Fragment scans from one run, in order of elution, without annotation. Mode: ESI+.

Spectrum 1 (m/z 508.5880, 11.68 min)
    [184.888] 30
    [229.115] 27
    [247.018] 25
    [254.284] 26
    [256.272] 22
    [256.299] 69
    [270.311] 36
    [271.315] 26
    [284.290] 19
    [311.930] 24
    [325.295] 24
    [339.240] 22
    [413.259] 23
    [417.738] 31
    [453.786] 33
    [463.247] 23
    [471.785] 24
    [476.287] 24
    [492.555] 17
    [495.425] 19
    [505.515] 20
    [505.817] 22
    [506.566] 100

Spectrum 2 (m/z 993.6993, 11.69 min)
    [121.060] 23
    [184.879] 27
    [216.920] 31
    [226.950] 66
    [252.134] 23
    [339.181] 27
    [353.894] 23
    [362.918] 34
    [430.902] 25
    [435.090] 28
    [453.370] 25
    [469.269] 64
    [547.409] 35
    [548.403] 25
    [561.935] 33
    [697.485] 30
    [719.452] 23
    [739.508] 23
    [759.089] 23
    [779.477] 23
    [781.501] 66
    [782.516] 100
    [783.501] 30
    [805.799] 26
    [836.505] 25
    [950.705] 27
    [990.653] 35
    [991.651] 89

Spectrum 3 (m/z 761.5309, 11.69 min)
    [158.963] 8
    [205.119] 9
    [226.954] 8
    [273.190] 8
    [335.264] 8
    [360.008] 8
    [375.079] 7
    [423.383] 6
    [440.036] 7
    [447.315] 8
    [461.300] 7
    [469.267] 27
    [470.282] 8
    [481.274] 8
    [483.289] 12
    [494.561] 7
    [519.289] 8
    [522.598] 9
    [523.612] 7
    [524.591] 7
    [600.538] 8
    [601.577] 7
    [614.509] 7
    [697.485] 100
    [698.372] 6
    [698.485] 29
    [719.455] 12
    [759.625] 10

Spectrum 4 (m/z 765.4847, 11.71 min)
    [226.949] 10
    [285.235] 5
    [469.277] 17
    [470.285] 8
    [522.599] 4
    [566.889] 4
    [697.484] 100
    [698.486] 40
    [699.489] 10
    [719.467] 7
    [761.504] 7
    [762.521] 5
    [763.529] 4
    [765.490] 8

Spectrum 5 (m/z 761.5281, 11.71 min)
    [188.111] 7
    [203.044] 7
    [226.950] 22
    [241.148] 7
    [243.086] 7
    [246.087] 8
    [259.071] 6
    [259.081] 6
    [265.148] 7
    [281.063] 7
    [283.259] 6
    [299.070] 9
    [299.122] 7
    [469.274] 17
    [470.280] 16
    [481.269] 7
    [483.290] 8
    [494.560] 7
    [519.292] 11
    [522.595] 7
    [660.781] 7
    [693.238] 7
    [697.480] 100
    [697.894] 6
    [698.489] 41
    [699.470] 8
    [719.469] 6
    [761.519] 40

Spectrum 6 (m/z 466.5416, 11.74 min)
    [132.991] 68
    [156.140] 76
    [226.952] 68
    [242.287] 63
    [375.311] 58
    [399.292] 73
    [409.180] 66
    [430.288] 76
    [463.179] 76
    [464.234] 76
    [464.442] 42
    [464.522] 100
    [464.710] 68

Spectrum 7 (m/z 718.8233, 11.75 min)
    [141.124] 25
    [226.952] 50
    [243.078] 25
    [243.935] 20
    [285.242] 35
    [297.239] 25
    [307.218] 24
    [311.253] 21
    [327.201] 20
    [355.243] 23
    [365.212] 23
    [379.922] 21
    [430.916] 21
    [444.923] 20
    [447.902] 36
    [469.274] 98
    [495.290] 57
    [496.297] 24
    [529.101] 21
    [561.441] 20
    [567.887] 20
    [583.805] 21
    [647.434] 21
    [687.914] 20
    [716.607] 20
    [716.788] 20
    [716.829] 35
    [718.817] 100

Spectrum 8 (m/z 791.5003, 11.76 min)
    [163.143] 7
    [175.068] 8
    [185.039] 6
    [226.952] 10
    [259.076] 6
    [285.240] 6
    [334.212] 5
    [379.906] 5
    [389.769] 5
    [402.217] 6
    [469.277] 22
    [495.295] 8
    [524.338] 7
    [584.417] 5
    [641.826] 6
    [705.493] 6
    [723.500] 100
    [723.597] 5
    [724.347] 5
    [724.507] 87
    [725.513] 18
    [731.785] 5
    [745.496] 9
    [781.740] 5
    [789.504] 8
    [789.531] 7
    [789.550] 6
    [789.628] 6

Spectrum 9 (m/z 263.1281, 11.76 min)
    [226.107] 8
    [229.831] 5
    [248.149] 11
    [261.016] 7
    [261.130] 45
    [263.125] 100

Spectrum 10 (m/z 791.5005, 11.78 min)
    [159.013] 5
    [177.165] 5
    [185.047] 5
    [226.956] 10
    [282.822] 5
    [341.220] 4
    [362.931] 5
    [388.227] 5
    [390.257] 5
    [425.284] 5
    [433.271] 5
    [469.281] 12
    [494.555] 6
    [495.292] 9
    [497.301] 6
    [521.303] 4
    [523.327] 4
    [523.628] 4
    [579.451] 6
    [620.308] 5
    [723.411] 5
    [723.500] 100
    [724.504] 48
    [725.516] 21
    [745.476] 7
    [745.543] 4
    [789.525] 12
    [789.575] 8

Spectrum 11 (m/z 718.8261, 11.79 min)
    [113.100] 48
    [127.041] 33
    [168.066] 28
    [219.214] 27
    [226.948] 47
    [243.091] 25
    [260.233] 27
    [285.245] 72
    [292.234] 26
    [311.257] 41
    [313.237] 37
    [330.208] 25
    [362.927] 42
    [363.261] 54
    [430.912] 28
    [447.872] 27
    [469.276] 96
    [478.551] 25
    [494.573] 45
    [495.293] 100
    [495.574] 41
    [508.582] 26
    [521.456] 31
    [583.873] 26
    [616.260] 25
    [649.436] 26
    [673.677] 26
    [716.640] 30

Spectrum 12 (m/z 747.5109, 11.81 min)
    [158.962] 9
    [195.173] 5
    [226.953] 17
    [257.217] 5
    [335.240] 5
    [362.931] 9
    [430.923] 5
    [447.906] 6
    [469.279] 19
    [472.896] 7
    [494.561] 12
    [495.573] 9
    [496.573] 6
    [498.906] 5
    [519.327] 6
    [520.481] 5
    [532.377] 5
    [608.883] 6
    [694.358] 7
    [709.379] 25
    [710.385] 13
    [711.371] 11
    [743.544] 9
    [743.772] 6
    [744.832] 20
    [745.554] 8
    [745.596] 8
    [747.500] 100

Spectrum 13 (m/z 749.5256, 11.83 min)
    [158.960] 15
    [188.054] 20
    [212.215] 18
    [219.213] 15
    [226.957] 29
    [283.048] 17
    [285.246] 17
    [299.122] 15
    [336.121] 16
    [376.921] 16
    [447.897] 17
    [454.342] 19
    [469.282] 32
    [494.561] 19
    [495.285] 25
    [495.567] 24
    [495.809] 15
    [496.297] 27
    [519.283] 17
    [520.280] 17
    [709.384] 45
    [710.370] 31
    [711.388] 41
    [712.377] 27
    [745.530] 18
    [746.843] 24
    [747.498] 100
    [747.830] 23

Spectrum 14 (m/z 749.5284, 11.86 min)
    [185.036] 8
    [201.074] 9
    [211.201] 23
    [226.949] 29
    [285.240] 24
    [311.255] 9
    [337.279] 20
    [338.271] 9
    [430.915] 9
    [447.291] 12
    [469.273] 100
    [470.283] 32
    [494.562] 17
    [495.287] 23
    [495.560] 12
    [521.305] 62
    [522.312] 15
    [522.351] 9
    [523.314] 10
    [686.448] 8
    [705.592] 8
    [709.379] 22
    [710.386] 14
    [711.377] 10
    [746.836] 15
    [747.500] 54
    [747.621] 8
    [747.844] 11

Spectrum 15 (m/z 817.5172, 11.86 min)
    [469.270] 13
    [470.280] 5
    [509.264] 4
    [521.298] 5
    [522.305] 5
    [747.505] 5
    [749.512] 100
    [750.520] 44
    [751.522] 14

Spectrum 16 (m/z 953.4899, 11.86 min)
    [158.962] 9
    [199.096] 10
    [226.950] 16
    [227.959] 10
    [271.102] 12
    [281.056] 10
    [286.245] 10
    [301.067] 10
    [362.920] 9
    [375.218] 9
    [379.925] 12
    [469.275] 29
    [470.266] 12
    [507.255] 10
    [509.275] 19
    [559.287] 10
    [561.297] 18
    [562.483] 11
    [749.517] 100
    [750.520] 78
    [750.608] 10
    [751.511] 13
    [771.508] 16
    [817.494] 13
    [869.594] 9
    [907.469] 20
    [908.476] 26
    [951.889] 12

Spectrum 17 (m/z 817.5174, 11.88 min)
    [469.279] 13
    [470.278] 6
    [521.308] 5
    [749.518] 100
    [750.523] 39
    [751.525] 16
    [771.497] 8

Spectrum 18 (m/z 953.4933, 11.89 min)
    [226.952] 6
    [259.081] 5
    [262.146] 4
    [271.126] 6
    [273.181] 5
    [339.198] 4
    [469.277] 8
    [509.264] 7
    [510.263] 5
    [521.314] 9
    [561.301] 11
    [562.306] 7
    [612.347] 5
    [662.472] 5
    [745.506] 5
    [749.518] 100
    [749.622] 5
    [750.385] 5
    [750.521] 62
    [751.528] 18
    [752.536] 5
    [759.064] 5
    [771.503] 16
    [773.491] 4
    [818.525] 5
    [881.504] 4
    [907.473] 23
    [908.482] 6

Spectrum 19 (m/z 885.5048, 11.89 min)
    [469.272] 9
    [521.312] 13
    [522.308] 5
    [749.517] 100
    [750.520] 49
    [751.524] 15
    [752.524] 8

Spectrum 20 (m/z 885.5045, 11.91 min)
    [469.279] 12
    [521.305] 7
    [749.519] 100
    [750.438] 4
    [750.520] 61
    [751.523] 17
    [883.686] 5

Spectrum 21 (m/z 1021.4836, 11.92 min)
    [226.951] 5
    [281.067] 5
    [285.239] 5
    [299.071] 5
    [438.256] 6
    [469.272] 12
    [491.261] 6
    [495.588] 5
    [499.344] 5
    [521.322] 12
    [522.589] 6
    [561.287] 8
    [562.295] 6
    [565.343] 5
    [574.428] 6
    [669.415] 5
    [749.519] 100
    [750.520] 32
    [751.524] 21
    [771.509] 14
    [771.623] 5
    [772.501] 9
    [839.490] 12
    [869.694] 6
    [907.483] 5
    [975.456] 16
    [976.456] 14
    [1019.701] 9

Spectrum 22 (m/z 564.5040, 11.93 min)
    [110.106] 6
    [158.965] 11
    [165.109] 6
    [226.952] 36
    [234.287] 6
    [285.241] 100
    [286.202] 6
    [286.247] 34
    [294.938] 12
    [337.273] 54
    [337.744] 7
    [338.275] 25
    [362.926] 37
    [363.927] 9
    [430.913] 32
    [431.915] 11
    [523.578] 8
    [545.336] 7
    [546.520] 7
    [547.470] 54
    [548.472] 12
    [549.482] 9
    [561.487] 8
    [562.358] 10
    [562.473] 19
    [562.520] 9
    [562.868] 9
    [564.496] 65

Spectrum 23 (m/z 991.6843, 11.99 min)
    [163.003] 31
    [226.950] 100
    [251.051] 27
    [270.182] 25
    [272.759] 24
    [311.231] 28
    [320.870] 26
    [362.931] 58
    [399.259] 31
    [430.890] 31
    [447.899] 28
    [453.515] 24
    [469.268] 40
    [545.378] 24
    [546.364] 35
    [595.495] 25
    [635.878] 25
    [648.421] 24
    [678.730] 28
    [681.139] 26
    [719.896] 27
    [749.514] 36
    [764.454] 27
    [826.490] 25
    [847.038] 25
    [855.833] 33
    [927.806] 25
    [989.668] 31

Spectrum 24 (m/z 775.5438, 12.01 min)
    [127.038] 44
    [148.991] 45
    [158.961] 55
    [177.058] 48
    [226.949] 97
    [237.210] 48
    [286.234] 41
    [331.132] 44
    [414.247] 53
    [433.915] 47
    [458.410] 46
    [469.277] 93
    [491.258] 43
    [494.559] 100
    [495.285] 71
    [495.572] 84
    [496.285] 52
    [521.316] 71
    [522.575] 81
    [523.607] 49
    [567.885] 63
    [605.414] 46
    [707.548] 45
    [734.272] 43
    [772.543] 53
    [772.857] 53
    [773.509] 66
    [773.616] 46

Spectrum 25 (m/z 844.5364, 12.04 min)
    [211.205] 7
    [221.095] 8
    [226.949] 14
    [226.978] 8
    [228.960] 7
    [245.226] 7
    [259.075] 7
    [291.188] 10
    [305.201] 7
    [315.764] 8
    [358.119] 7
    [362.877] 8
    [362.919] 10
    [469.276] 23
    [502.417] 7
    [521.301] 9
    [585.456] 12
    [610.083] 7
    [775.528] 100
    [776.534] 63
    [777.543] 14
    [797.519] 9
    [798.505] 10
    [799.519] 8
    [840.564] 8
    [841.682] 12
    [842.682] 8
    [842.753] 13

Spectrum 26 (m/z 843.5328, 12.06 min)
    [141.132] 12
    [212.207] 9
    [226.949] 16
    [229.221] 13
    [259.078] 12
    [294.938] 9
    [301.040] 9
    [378.899] 9
    [444.311] 9
    [468.890] 9
    [469.278] 30
    [470.281] 11
    [475.239] 9
    [495.299] 9
    [527.337] 9
    [548.330] 13
    [572.469] 9
    [585.440] 10
    [586.585] 9
    [657.803] 9
    [775.534] 100
    [776.536] 79
    [777.536] 36
    [797.519] 13
    [798.532] 16
    [839.540] 14
    [840.594] 11
    [841.678] 21

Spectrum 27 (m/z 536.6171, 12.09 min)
    [123.123] 62
    [158.962] 59
    [163.152] 54
    [226.953] 53
    [254.141] 51
    [254.283] 43
    [268.294] 52
    [271.318] 46
    [281.282] 48
    [284.324] 100
    [301.193] 53
    [316.832] 49
    [318.794] 59
    [400.201] 46
    [469.776] 46
    [489.805] 39
    [492.538] 68
    [492.997] 43
    [531.620] 46
    [533.393] 63
    [533.461] 35
    [533.543] 44
    [534.439] 46
    [534.561] 39
    [534.603] 69

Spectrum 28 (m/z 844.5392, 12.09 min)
    [240.233] 9
    [265.134] 4
    [285.174] 5
    [377.360] 5
    [447.216] 5
    [469.267] 5
    [470.284] 6
    [494.568] 7
    [497.304] 15
    [506.156] 5
    [537.340] 5
    [539.335] 4
    [631.427] 6
    [711.757] 5
    [773.694] 5
    [775.527] 100
    [775.810] 6
    [776.531] 83
    [776.681] 6
    [777.540] 22
    [780.885] 4
    [797.512] 9
    [798.501] 5
    [840.748] 5
    [841.679] 7
    [841.802] 5
    [842.589] 5
    [842.693] 7

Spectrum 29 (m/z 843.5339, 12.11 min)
    [497.305] 16
    [498.309] 6
    [519.287] 8
    [775.529] 100
    [776.531] 61
    [777.534] 20
    [778.534] 5
    [798.522] 5
    [799.519] 5
    [841.687] 7

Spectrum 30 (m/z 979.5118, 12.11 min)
    [109.036] 8
    [158.963] 10
    [226.952] 13
    [313.272] 9
    [323.192] 7
    [351.143] 6
    [362.923] 10
    [447.907] 6
    [485.330] 6
    [494.560] 5
    [497.308] 13
    [519.294] 11
    [537.297] 13
    [559.281] 12
    [647.508] 5
    [703.847] 5
    [775.531] 100
    [776.531] 44
    [778.574] 8
    [797.505] 11
    [798.502] 6
    [844.502] 5
    [847.564] 6
    [863.632] 6
    [933.483] 14
    [934.488] 15
    [935.471] 6
    [975.721] 7

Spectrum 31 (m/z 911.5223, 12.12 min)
    [226.948] 7
    [494.559] 5
    [497.303] 12
    [498.307] 7
    [519.280] 5
    [775.453] 4
    [775.528] 100
    [776.529] 40
    [777.541] 11
    [778.552] 5

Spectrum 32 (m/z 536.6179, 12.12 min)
    [172.169] 42
    [228.230] 55
    [254.281] 52
    [257.171] 42
    [272.805] 63
    [283.158] 84
    [285.228] 43
    [285.297] 43
    [293.138] 42
    [311.133] 55
    [311.249] 43
    [312.810] 60
    [312.940] 56
    [316.060] 63
    [364.801] 46
    [433.265] 45
    [444.367] 43
    [467.536] 50
    [490.817] 42
    [492.551] 96
    [494.568] 58
    [504.814] 45
    [521.591] 50
    [533.523] 63
    [533.824] 100
    [534.298] 48
    [534.327] 65
    [534.564] 65

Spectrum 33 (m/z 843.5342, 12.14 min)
    [497.309] 8
    [498.306] 4
    [519.289] 6
    [585.452] 4
    [775.531] 100
    [776.535] 46
    [777.536] 16
    [797.516] 7
    [841.731] 4

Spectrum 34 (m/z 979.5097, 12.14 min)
    [229.145] 10
    [318.198] 7
    [323.207] 9
    [362.924] 14
    [494.552] 10
    [497.304] 9
    [498.308] 12
    [537.299] 13
    [559.277] 23
    [582.897] 7
    [700.453] 8
    [734.210] 8
    [773.498] 7
    [775.529] 100
    [775.924] 8
    [776.535] 40
    [777.547] 17
    [797.512] 19
    [799.497] 10
    [838.460] 7
    [843.485] 14
    [843.525] 8
    [843.579] 11
    [844.534] 9
    [848.576] 7
    [933.494] 28
    [934.482] 12
    [976.655] 10

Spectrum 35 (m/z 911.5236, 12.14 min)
    [146.122] 5
    [239.223] 5
    [298.909] 4
    [364.920] 4
    [495.601] 4
    [497.303] 8
    [498.310] 11
    [500.911] 4
    [519.297] 9
    [520.288] 5
    [537.315] 4
    [583.349] 5
    [633.452] 4
    [774.916] 4
    [775.531] 100
    [776.534] 53
    [777.541] 20
    [778.527] 7
    [778.910] 4
    [791.526] 4
    [865.497] 6
    [908.532] 5
    [909.549] 7
    [909.717] 4

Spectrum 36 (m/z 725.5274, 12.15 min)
    [123.044] 18
    [158.965] 18
    [215.183] 21
    [226.951] 35
    [285.245] 28
    [294.948] 16
    [336.234] 13
    [396.251] 15
    [421.883] 16
    [441.294] 18
    [458.842] 15
    [469.265] 25
    [494.554] 24
    [495.306] 15
    [525.350] 16
    [561.436] 13
    [566.901] 14
    [578.566] 15
    [587.529] 16
    [593.822] 15
    [625.527] 15
    [641.422] 15
    [685.430] 100
    [685.568] 15
    [686.436] 78
    [687.443] 22
    [723.507] 48
    [723.585] 21

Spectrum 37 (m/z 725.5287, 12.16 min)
    [149.093] 12
    [158.964] 22
    [171.072] 11
    [192.148] 12
    [226.950] 22
    [287.182] 11
    [320.863] 14
    [337.283] 13
    [356.257] 11
    [388.846] 13
    [420.879] 15
    [430.914] 14
    [438.460] 11
    [466.557] 11
    [485.406] 11
    [488.898] 14
    [524.819] 14
    [557.054] 13
    [592.820] 14
    [685.434] 100
    [686.438] 51
    [687.452] 20
    [696.681] 18
    [721.470] 13
    [722.822] 12
    [723.495] 41
    [723.572] 25
    [723.666] 12

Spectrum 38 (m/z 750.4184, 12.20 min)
    [693.344] 5
    [709.380] 100
    [710.383] 50
    [711.380] 50
    [712.385] 26

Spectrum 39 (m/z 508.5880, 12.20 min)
    [158.965] 43
    [212.230] 40
    [214.145] 44
    [226.950] 42
    [242.241] 38
    [254.285] 39
    [255.286] 45
    [256.264] 33
    [271.316] 35
    [284.294] 49
    [288.297] 38
    [335.345] 38
    [389.235] 39
    [464.516] 66
    [467.504] 43
    [467.818] 36
    [471.112] 27
    [491.689] 36
    [494.496] 35
    [505.513] 54
    [506.448] 40
    [506.516] 100
    [506.556] 44
    [506.965] 37

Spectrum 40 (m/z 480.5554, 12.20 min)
    [158.046] 4
    [158.968] 5
    [226.949] 5
    [227.951] 4
    [228.261] 5
    [254.282] 4
    [256.265] 5
    [256.305] 6
    [257.300] 5
    [284.293] 5
    [335.688] 5
    [356.190] 5
    [412.974] 6
    [413.261] 5
    [445.280] 4
    [480.550] 100

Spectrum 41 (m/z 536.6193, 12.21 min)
    [93.065] 9
    [216.936] 8
    [220.114] 9
    [226.955] 11
    [236.238] 10
    [252.264] 9
    [254.295] 11
    [270.320] 8
    [279.308] 10
    [282.312] 8
    [284.293] 9
    [284.320] 8
    [307.798] 9
    [311.289] 9
    [404.923] 14
    [453.775] 8
    [483.519] 8
    [492.530] 9
    [500.457] 11
    [515.909] 8
    [517.253] 9
    [533.326] 9
    [533.363] 11
    [533.792] 11
    [534.485] 100
    [534.592] 13
    [534.924] 10
    [536.614] 91

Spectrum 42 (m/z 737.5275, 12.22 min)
    [108.085] 5
    [121.098] 5
    [125.132] 4
    [189.136] 5
    [199.004] 4
    [211.203] 4
    [226.950] 23
    [243.041] 5
    [259.918] 4
    [285.239] 6
    [325.271] 5
    [353.309] 5
    [362.919] 7
    [430.911] 9
    [430.950] 5
    [469.276] 21
    [470.282] 6
    [494.566] 5
    [508.598] 4
    [509.313] 9
    [567.888] 5
    [626.001] 4
    [735.312] 4
    [735.492] 4
    [735.564] 5
    [735.647] 4
    [735.803] 4
    [737.518] 100

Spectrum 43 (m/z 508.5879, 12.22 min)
    [226.951] 55
    [242.247] 59
    [256.265] 55
    [256.306] 82
    [257.303] 73
    [265.139] 65
    [268.304] 48
    [270.274] 61
    [270.319] 61
    [282.319] 75
    [284.202] 51
    [284.296] 37
    [284.319] 54
    [302.184] 63
    [330.859] 58
    [372.191] 55
    [392.959] 54
    [461.285] 55
    [492.594] 54
    [505.514] 54
    [506.417] 49
    [506.499] 54
    [506.556] 100

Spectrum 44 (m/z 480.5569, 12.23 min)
    [154.083] 81
    [226.950] 50
    [228.229] 74
    [242.284] 62
    [258.275] 66
    [369.298] 71
    [414.221] 72
    [441.149] 100
    [464.523] 55
    [478.189] 69
    [478.398] 74
    [478.475] 53

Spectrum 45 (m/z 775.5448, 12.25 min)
    [147.117] 30
    [149.142] 21
    [183.065] 28
    [226.947] 30
    [227.953] 25
    [312.025] 21
    [313.270] 26
    [345.165] 31
    [360.945] 25
    [417.010] 46
    [438.497] 29
    [466.526] 23
    [473.070] 75
    [474.065] 39
    [494.559] 43
    [495.567] 22
    [497.305] 100
    [498.307] 72
    [498.886] 31
    [519.299] 32
    [521.309] 27
    [548.354] 24
    [550.104] 38
    [608.873] 22
    [772.613] 26
    [772.850] 33
    [773.353] 59
    [773.671] 21

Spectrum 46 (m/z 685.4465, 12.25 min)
    [177.133] 55
    [215.171] 45
    [253.222] 52
    [256.961] 40
    [261.254] 41
    [270.224] 76
    [282.313] 47
    [330.250] 41
    [331.158] 44
    [361.032] 48
    [362.926] 58
    [393.340] 54
    [414.065] 46
    [429.087] 100
    [430.073] 42
    [650.425] 44
    [682.416] 35
    [683.419] 67
    [683.639] 48

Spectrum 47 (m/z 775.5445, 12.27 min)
    [129.985] 13
    [226.949] 20
    [277.143] 12
    [327.165] 13
    [345.156] 30
    [346.157] 20
    [360.947] 14
    [361.941] 13
    [362.925] 18
    [371.161] 18
    [379.231] 15
    [401.223] 20
    [417.009] 47
    [473.072] 34
    [474.080] 12
    [474.137] 13
    [494.561] 27
    [495.564] 21
    [497.304] 24
    [498.320] 16
    [519.294] 23
    [522.605] 15
    [523.596] 26
    [529.125] 13
    [688.437] 13
    [711.415] 13
    [754.458] 13
    [773.356] 100

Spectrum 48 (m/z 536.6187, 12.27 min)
    [212.921] 8
    [254.288] 8
    [255.298] 8
    [264.928] 8
    [270.308] 9
    [282.276] 8
    [284.292] 6
    [285.293] 8
    [378.832] 9
    [408.210] 9
    [424.782] 8
    [430.916] 8
    [453.781] 6
    [471.802] 9
    [492.551] 7
    [493.545] 5
    [532.550] 7
    [533.313] 7
    [533.832] 9
    [534.470] 12
    [534.504] 9
    [534.557] 14
    [536.612] 100

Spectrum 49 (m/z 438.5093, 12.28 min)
    [107.963] 28
    [214.247] 15
    [253.876] 24
    [270.317] 36
    [282.306] 22
    [301.175] 49
    [371.157] 100
    [371.189] 22
    [371.251] 24
    [372.164] 27
    [372.258] 19
    [418.281] 22
    [436.429] 27

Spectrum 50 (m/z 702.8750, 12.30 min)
    [145.099] 8
    [158.963] 30
    [199.988] 7
    [226.951] 100
    [289.100] 20
    [345.160] 18
    [346.170] 21
    [362.150] 8
    [362.924] 20
    [362.996] 9
    [367.015] 8
    [401.223] 17
    [430.916] 62
    [431.916] 13
    [432.922] 8
    [447.308] 8
    [466.535] 8
    [494.571] 10
    [495.270] 9
    [498.898] 16
    [499.890] 10
    [539.367] 8
    [551.342] 14
    [566.894] 13
    [598.903] 9
    [663.464] 10
    [699.631] 10
    [700.566] 7

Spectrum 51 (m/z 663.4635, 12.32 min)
    [158.963] 13
    [189.161] 15
    [198.215] 12
    [226.954] 34
    [284.299] 12
    [294.936] 26
    [307.113] 13
    [362.924] 36
    [379.925] 12
    [383.137] 38
    [384.141] 13
    [430.918] 36
    [439.199] 78
    [440.205] 37
    [441.236] 14
    [456.839] 19
    [495.264] 100
    [496.266] 38
    [538.408] 15
    [551.331] 28
    [552.331] 12
    [607.385] 45
    [608.385] 32
    [609.419] 15
    [648.691] 12
    [660.612] 14
    [661.452] 26
    [661.580] 46

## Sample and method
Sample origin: Cyanobacteria
MS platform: maXis
Preparation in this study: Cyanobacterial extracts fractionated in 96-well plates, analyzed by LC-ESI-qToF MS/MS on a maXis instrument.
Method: LC-ESI-qToF MS/MS, maXis
Data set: Cyanobacteria
Accession: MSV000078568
